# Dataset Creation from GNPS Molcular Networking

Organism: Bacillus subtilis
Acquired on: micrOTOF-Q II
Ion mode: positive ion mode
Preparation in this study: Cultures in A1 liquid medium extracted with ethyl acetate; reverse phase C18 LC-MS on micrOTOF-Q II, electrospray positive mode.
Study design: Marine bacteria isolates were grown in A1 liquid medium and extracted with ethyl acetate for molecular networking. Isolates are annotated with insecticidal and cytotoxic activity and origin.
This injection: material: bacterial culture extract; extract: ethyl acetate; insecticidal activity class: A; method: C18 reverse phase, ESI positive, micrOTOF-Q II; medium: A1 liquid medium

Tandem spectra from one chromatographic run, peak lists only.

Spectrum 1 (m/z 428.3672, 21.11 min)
peak_mz | RelativeIntensity
428.373 | 65
411.287 | 9
410.248 | 10
357.261 | 10
355.259 | 23
351.088 | 11
310.290 | 17
309.280 | 100
107.082 | 13
105.075 | 9

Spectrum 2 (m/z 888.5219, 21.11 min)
peak_mz | RelativeIntensity
484.203 | 21
385.347 | 35
384.331 | 100
383.323 | 26
311.121 | 47
310.119 | 40
309.118 | 42
283.242 | 18
275.083 | 17
112.051 | 17

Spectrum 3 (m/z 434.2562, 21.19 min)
peak_mz | RelativeIntensity
348.244 | 16
346.254 | 29
291.189 | 32
271.196 | 16
130.052 | 100
121.003 | 16
120.014 | 14
116.037 | 16
112.034 | 34
105.071 | 14

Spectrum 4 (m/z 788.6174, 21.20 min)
peak_mz | RelativeIntensity
788.619 | 100
675.387 | 4
519.182 | 3
495.283 | 4
425.191 | 3
391.174 | 3
380.319 | 5
365.210 | 4
322.166 | 3
305.102 | 4

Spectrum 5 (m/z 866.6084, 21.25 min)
peak_mz | RelativeIntensity
576.418 | 88
528.364 | 74
478.166 | 69
435.258 | 100
434.257 | 90
376.141 | 74
357.255 | 71
341.089 | 91
283.093 | 69
207.028 | 84

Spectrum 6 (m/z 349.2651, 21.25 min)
peak_mz | RelativeIntensity
347.211 | 82
329.220 | 45
318.221 | 42
316.047 | 41
313.233 | 39
296.243 | 50
261.182 | 61
119.082 | 100
107.078 | 42
91.049 | 64

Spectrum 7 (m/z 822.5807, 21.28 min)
peak_mz | RelativeIntensity
806.534 | 100
683.917 | 91
554.153 | 98
550.369 | 85
485.279 | 91
381.279 | 92
345.177 | 94
309.183 | 91
261.169 | 83
184.097 | 91

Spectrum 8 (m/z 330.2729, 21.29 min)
peak_mz | RelativeIntensity
330.273 | 94
328.114 | 37
313.259 | 82
312.186 | 34
295.224 | 31
114.089 | 38
105.072 | 100
103.051 | 29
94.067 | 44
93.070 | 42

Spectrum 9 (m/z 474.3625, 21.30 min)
peak_mz | RelativeIntensity
474.356 | 14
472.291 | 7
457.335 | 7
438.335 | 35
421.333 | 33
420.323 | 100
361.223 | 7
131.081 | 9
110.058 | 12
105.067 | 17

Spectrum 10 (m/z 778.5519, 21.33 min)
peak_mz | RelativeIntensity
778.557 | 100
762.521 | 26
761.532 | 22
464.183 | 7
463.211 | 7
461.234 | 9
437.252 | 8
329.173 | 6
328.166 | 6
316.114 | 5

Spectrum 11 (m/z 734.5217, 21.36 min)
peak_mz | RelativeIntensity
734.522 | 100
732.530 | 14
718.500 | 16
717.498 | 23
704.449 | 4
695.372 | 4
593.535 | 4
591.366 | 5
467.198 | 6
397.231 | 6

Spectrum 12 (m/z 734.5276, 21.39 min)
peak_mz | RelativeIntensity
734.526 | 100
732.474 | 4
719.510 | 2
718.503 | 11
717.500 | 22
487.286 | 3
421.202 | 3
420.174 | 2
333.107 | 2
309.188 | 7

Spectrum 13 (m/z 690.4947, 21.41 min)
peak_mz | RelativeIntensity
690.495 | 100
688.412 | 7
675.464 | 8
674.466 | 12
673.463 | 56
397.234 | 10
377.177 | 8
309.191 | 6
307.257 | 8
119.081 | 8

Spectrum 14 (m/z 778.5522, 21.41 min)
peak_mz | RelativeIntensity
778.549 | 100
762.547 | 15
761.513 | 18
461.279 | 14
457.245 | 12
425.239 | 11
371.150 | 11
365.284 | 12
333.236 | 12
308.106 | 11

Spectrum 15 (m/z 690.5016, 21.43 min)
peak_mz | RelativeIntensity
690.501 | 100
674.475 | 24
673.471 | 68
629.427 | 4
555.362 | 5
549.480 | 4
439.369 | 3
355.273 | 4
353.220 | 5
113.052 | 3

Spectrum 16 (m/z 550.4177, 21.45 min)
peak_mz | RelativeIntensity
550.413 | 100
548.314 | 7
449.370 | 8
414.302 | 5
373.249 | 5
355.248 | 8
339.205 | 5
333.143 | 7
124.995 | 6
107.093 | 4

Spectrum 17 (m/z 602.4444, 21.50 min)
peak_mz | RelativeIntensity
602.448 | 100
586.421 | 36
585.442 | 54
459.271 | 22
413.262 | 15
372.269 | 18
312.112 | 13
310.094 | 12
309.189 | 12
270.121 | 12

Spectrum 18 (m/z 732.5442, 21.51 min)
peak_mz | RelativeIntensity
732.552 | 100
730.422 | 18
729.450 | 10
717.505 | 19
716.524 | 11
715.507 | 11
593.552 | 11
308.265 | 16
307.259 | 14
291.211 | 25

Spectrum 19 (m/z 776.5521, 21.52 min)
peak_mz | RelativeIntensity
760.531 | 20
759.532 | 28
720.045 | 21
643.327 | 21
557.172 | 20
463.202 | 20
339.238 | 24
319.261 | 20
308.266 | 71
307.263 | 100

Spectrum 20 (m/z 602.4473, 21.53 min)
peak_mz | RelativeIntensity
602.449 | 96
600.314 | 6
586.422 | 28
585.416 | 100
459.266 | 10
373.268 | 18
372.277 | 7
355.263 | 15
309.192 | 14
133.084 | 7

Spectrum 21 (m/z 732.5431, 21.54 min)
peak_mz | RelativeIntensity
732.545 | 100
716.531 | 8
715.519 | 19
715.154 | 6
407.298 | 22
349.261 | 14
333.115 | 8
307.260 | 19
117.085 | 8
109.098 | 10

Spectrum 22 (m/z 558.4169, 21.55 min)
peak_mz | RelativeIntensity
556.394 | 15
555.467 | 15
542.397 | 40
541.382 | 100
415.251 | 65
372.233 | 19
371.225 | 17
354.216 | 14
328.223 | 19
283.173 | 14

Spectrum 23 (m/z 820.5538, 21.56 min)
peak_mz | RelativeIntensity
804.526 | 30
804.026 | 32
611.265 | 34
605.189 | 32
585.262 | 35
495.185 | 35
465.323 | 40
399.149 | 32
308.260 | 79
307.256 | 100

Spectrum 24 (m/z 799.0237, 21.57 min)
peak_mz | RelativeIntensity
762.531 | 40
512.336 | 25
459.333 | 32
453.188 | 37
435.343 | 35
435.105 | 25
413.287 | 25
395.135 | 27
308.268 | 31
307.267 | 100

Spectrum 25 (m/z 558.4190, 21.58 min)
peak_mz | RelativeIntensity
558.414 | 36
556.393 | 7
543.389 | 7
542.395 | 23
541.393 | 100
416.262 | 12
415.254 | 27
327.197 | 7
133.089 | 10
91.048 | 7

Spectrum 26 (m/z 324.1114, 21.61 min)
peak_mz | RelativeIntensity
324.108 | 100
305.185 | 10
296.100 | 17
295.124 | 25
270.110 | 16
269.114 | 18
268.102 | 21
267.096 | 15
105.061 | 13
95.080 | 10

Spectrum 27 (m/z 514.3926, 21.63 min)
peak_mz | RelativeIntensity
514.396 | 28
512.364 | 6
498.364 | 14
497.366 | 100
453.337 | 8
371.221 | 24
365.288 | 7
327.206 | 9
177.119 | 7
117.088 | 7

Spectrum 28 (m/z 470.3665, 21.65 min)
peak_mz | RelativeIntensity
455.346 | 14
454.340 | 19
453.338 | 100
425.181 | 13
415.304 | 14
338.125 | 13
327.199 | 47
283.194 | 15
277.093 | 12
105.068 | 15

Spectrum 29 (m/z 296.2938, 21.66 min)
peak_mz | RelativeIntensity
277.214 | 70
269.098 | 35
259.191 | 34
143.082 | 27
108.084 | 33
107.100 | 32
107.045 | 26
105.082 | 44
104.047 | 38
95.074 | 100

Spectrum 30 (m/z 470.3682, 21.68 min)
peak_mz | RelativeIntensity
470.363 | 14
454.335 | 16
453.336 | 100
327.196 | 41
321.237 | 8
283.167 | 16
133.086 | 11
117.093 | 7
105.066 | 9
89.054 | 9

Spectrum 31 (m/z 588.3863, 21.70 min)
peak_mz | RelativeIntensity
586.406 | 12
537.349 | 17
536.346 | 24
535.344 | 71
518.327 | 32
517.332 | 100
373.275 | 16
355.263 | 15
337.257 | 15
117.070 | 52

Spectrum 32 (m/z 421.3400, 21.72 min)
peak_mz | RelativeIntensity
421.345 | 100
419.124 | 36
402.242 | 49
386.243 | 27
385.213 | 48
347.316 | 31
297.247 | 38
280.185 | 27
267.101 | 32
132.060 | 31

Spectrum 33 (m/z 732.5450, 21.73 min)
peak_mz | RelativeIntensity
732.545 | 100
716.523 | 10
715.516 | 26
465.337 | 10
407.299 | 10
349.265 | 11
307.266 | 12
292.229 | 5
291.212 | 13
117.085 | 12

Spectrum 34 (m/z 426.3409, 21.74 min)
peak_mz | RelativeIntensity
424.275 | 12
423.293 | 9
410.320 | 8
409.315 | 100
373.274 | 19
365.287 | 17
356.256 | 12
355.260 | 22
287.186 | 12
283.172 | 40

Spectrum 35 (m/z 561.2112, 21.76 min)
peak_mz | RelativeIntensity
561.216 | 100
501.202 | 19
354.132 | 16
338.116 | 21
324.130 | 24
312.114 | 75
310.095 | 18
295.120 | 19
269.107 | 47
108.039 | 22

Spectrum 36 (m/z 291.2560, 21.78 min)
peak_mz | RelativeIntensity
289.232 | 20
257.176 | 40
135.107 | 50
131.086 | 25
125.091 | 20
119.090 | 100
107.076 | 60
105.067 | 38
91.048 | 48
77.035 | 20

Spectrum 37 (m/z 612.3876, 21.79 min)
peak_mz | RelativeIntensity
595.378 | 9
594.382 | 18
578.366 | 15
577.364 | 24
576.367 | 100
414.287 | 15
396.303 | 18
367.184 | 13
339.263 | 21
117.068 | 27

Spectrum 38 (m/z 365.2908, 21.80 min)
peak_mz | RelativeIntensity
332.174 | 28
321.111 | 28
288.198 | 26
265.137 | 28
146.098 | 26
130.042 | 26
119.087 | 28
115.081 | 27
109.087 | 43
105.066 | 100

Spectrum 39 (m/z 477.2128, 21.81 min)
peak_mz | RelativeIntensity
477.215 | 100
438.114 | 3
437.125 | 15
433.160 | 7
421.157 | 7
420.145 | 6
406.136 | 5
405.136 | 8
270.086 | 3
105.065 | 3

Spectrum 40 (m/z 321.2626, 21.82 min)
peak_mz | RelativeIntensity
319.301 | 73
288.126 | 61
286.184 | 56
267.259 | 100
266.086 | 44
125.090 | 56
107.064 | 43
105.065 | 56
95.084 | 48
89.056 | 43

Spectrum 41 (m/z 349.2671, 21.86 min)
peak_mz | RelativeIntensity
347.350 | 46
347.251 | 100
299.212 | 34
280.171 | 57
265.979 | 42
257.109 | 41
221.048 | 35
158.071 | 49
119.085 | 58
99.044 | 60

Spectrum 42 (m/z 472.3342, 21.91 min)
peak_mz | RelativeIntensity
455.330 | 16
454.329 | 58
452.264 | 8
395.293 | 100
355.263 | 12
335.215 | 7
272.202 | 13
271.204 | 31
107.056 | 7
105.077 | 7

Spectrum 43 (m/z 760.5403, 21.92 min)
peak_mz | RelativeIntensity
760.542 | 100
757.465 | 15
743.484 | 9
741.644 | 11
538.247 | 8
494.313 | 10
451.199 | 8
403.238 | 9
324.113 | 14
125.002 | 8

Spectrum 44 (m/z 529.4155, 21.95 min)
peak_mz | RelativeIntensity
529.418 | 100
527.341 | 8
512.399 | 5
385.338 | 5
377.145 | 5
312.104 | 3
282.280 | 3
273.212 | 4
106.068 | 5
94.040 | 3

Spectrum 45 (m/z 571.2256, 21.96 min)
peak_mz | RelativeIntensity
569.398 | 58
568.513 | 44
552.364 | 81
321.124 | 61
283.258 | 100
273.124 | 79
261.135 | 46
260.125 | 88
131.077 | 52
105.057 | 70

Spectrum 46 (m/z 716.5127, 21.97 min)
peak_mz | RelativeIntensity
716.514 | 100
697.470 | 11
671.486 | 8
549.140 | 8
470.310 | 11
349.255 | 8
331.244 | 9
310.101 | 17
293.193 | 8
117.083 | 10

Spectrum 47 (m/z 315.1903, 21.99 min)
peak_mz | RelativeIntensity
315.191 | 100
313.121 | 9
299.234 | 9
269.183 | 14
132.045 | 12
129.062 | 19
117.065 | 46
110.047 | 11
107.041 | 9
93.073 | 9

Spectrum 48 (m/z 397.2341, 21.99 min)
peak_mz | RelativeIntensity
397.237 | 100
381.293 | 8
378.281 | 10
336.323 | 8
308.277 | 7
296.302 | 13
262.181 | 15
261.178 | 62
151.101 | 7
107.094 | 7

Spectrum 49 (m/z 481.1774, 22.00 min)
peak_mz | RelativeIntensity
479.279 | 99
467.344 | 82
462.277 | 73
402.213 | 73
339.312 | 73
311.217 | 76
306.125 | 79
270.038 | 81
268.088 | 94
110.083 | 100

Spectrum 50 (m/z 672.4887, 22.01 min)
peak_mz | RelativeIntensity
672.479 | 100
619.419 | 15
427.267 | 15
424.149 | 14
423.298 | 23
363.256 | 22
311.172 | 19
270.099 | 14
254.127 | 16
101.053 | 18

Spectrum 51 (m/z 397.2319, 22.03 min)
peak_mz | RelativeIntensity
397.230 | 100
395.256 | 7
379.297 | 5
285.243 | 5
281.152 | 5
279.208 | 6
262.185 | 7
261.181 | 69
98.091 | 8
95.084 | 9

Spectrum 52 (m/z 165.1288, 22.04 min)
peak_mz | RelativeIntensity
112.136 | 7
105.063 | 100
103.046 | 20
91.053 | 82

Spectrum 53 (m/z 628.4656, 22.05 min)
peak_mz | RelativeIntensity
611.458 | 77
585.219 | 60
466.249 | 53
361.217 | 65
355.247 | 84
351.144 | 100
345.227 | 60
307.203 | 60
306.036 | 66
118.079 | 79

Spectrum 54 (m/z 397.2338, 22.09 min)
peak_mz | RelativeIntensity
397.232 | 100
395.264 | 12
379.263 | 14
341.142 | 9
300.153 | 9
298.253 | 8
261.190 | 70
116.050 | 11
107.083 | 12
105.078 | 12

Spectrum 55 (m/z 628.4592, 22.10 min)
peak_mz | RelativeIntensity
628.460 | 100
626.450 | 24
611.417 | 35
410.212 | 21
373.253 | 27
331.263 | 26
307.250 | 20
299.281 | 19
297.240 | 20
87.045 | 19

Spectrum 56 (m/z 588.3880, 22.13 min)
peak_mz | RelativeIntensity
586.334 | 9
564.365 | 7
432.298 | 7
374.275 | 9
373.265 | 39
356.285 | 24
355.262 | 100
313.219 | 5
107.084 | 11
105.068 | 7

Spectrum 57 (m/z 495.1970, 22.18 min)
peak_mz | RelativeIntensity
495.199 | 100
325.111 | 23
324.110 | 41
306.117 | 6
296.116 | 17
295.107 | 14
269.107 | 19
268.097 | 11
130.040 | 8
105.061 | 9

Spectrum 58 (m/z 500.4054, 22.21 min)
peak_mz | RelativeIntensity
500.402 | 93
498.383 | 14
484.382 | 13
483.390 | 57
482.393 | 100
374.350 | 12
356.316 | 57
282.275 | 21
262.182 | 20
154.083 | 12

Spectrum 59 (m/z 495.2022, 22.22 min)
peak_mz | RelativeIntensity
495.195 | 100
325.112 | 13
324.110 | 41
322.118 | 7
306.103 | 10
296.111 | 24
295.122 | 11
269.105 | 24
268.097 | 9
95.077 | 9

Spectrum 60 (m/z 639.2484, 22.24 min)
peak_mz | RelativeIntensity
637.256 | 10
477.267 | 22
476.259 | 15
465.181 | 19
464.161 | 100
393.233 | 9
377.102 | 12
351.147 | 14
338.134 | 11
289.205 | 9
